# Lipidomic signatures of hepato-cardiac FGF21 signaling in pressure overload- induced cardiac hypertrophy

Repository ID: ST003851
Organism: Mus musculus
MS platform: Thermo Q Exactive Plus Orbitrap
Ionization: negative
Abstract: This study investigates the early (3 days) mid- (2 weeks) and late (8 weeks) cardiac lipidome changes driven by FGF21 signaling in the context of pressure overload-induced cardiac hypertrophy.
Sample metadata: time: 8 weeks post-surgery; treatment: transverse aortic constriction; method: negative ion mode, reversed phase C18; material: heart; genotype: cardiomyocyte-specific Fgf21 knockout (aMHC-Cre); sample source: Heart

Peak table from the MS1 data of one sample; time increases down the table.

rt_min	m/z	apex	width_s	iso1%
14.00	491.0339	6.1e4	22	-
14.02	176.8583	1.6e5	9	-
14.02	846.6601	1.4e5	3	-
14.02	216.8532	7.6e4	71	-
14.03	800.6187	2.5e5	4	48
14.03	971.6697	1.9e5	3	-
14.03	289.0117	8.0e4	53	-
14.06	914.6873	3.9e5	7	55
14.06	850.6345	3.8e5	5	58
14.06	577.0318	7.5e4	69	-
14.07	199.8502	2.5e5	5	-
14.07	210.8478	1.7e5	6	-
14.07	212.9973	7.8e4	11	-
14.07	857.6761	6.2e4	15	-
14.09	682.5917	2.5e5	4	-
14.09	862.7118	2.3e5	6	31
14.09	1057.7492	2.0e5	4	74
14.09	319.0025	7.6e4	67	-
14.10	248.8257	2.0e5	55	-
14.10	878.5927	6.6e4	8	-
14.10	525.0189	6.2e4	24	-
14.12	244.8229	3.8e5	55	-
14.12	222.8776	2.8e5	85	-
14.12	245.8243	2.1e5	56	-
14.12	174.8869	7.0e4	23	-
14.13	189.8880	2.4e5	84	-
14.13	334.8556	2.0e5	47	-
14.13	210.8478	1.9e5	5	-
14.13	176.8583	1.7e5	6	-
14.13	221.8782	1.2e5	51	-
14.13	212.9972	6.7e4	4	-
14.14	619.0216	6.1e4	11	-
14.15	984.7440	2.6e5	5	59
14.15	826.6344	1.6e5	4	54
14.16	890.6982	1.0e5	7	-
14.16	177.8879	6.7e4	65	-
14.17	243.8241	3.8e5	56	-
14.17	694.6371	1.4e5	4	-
14.18	176.8583	1.4e5	7	-
14.18	230.9879	7.0e4	6	-
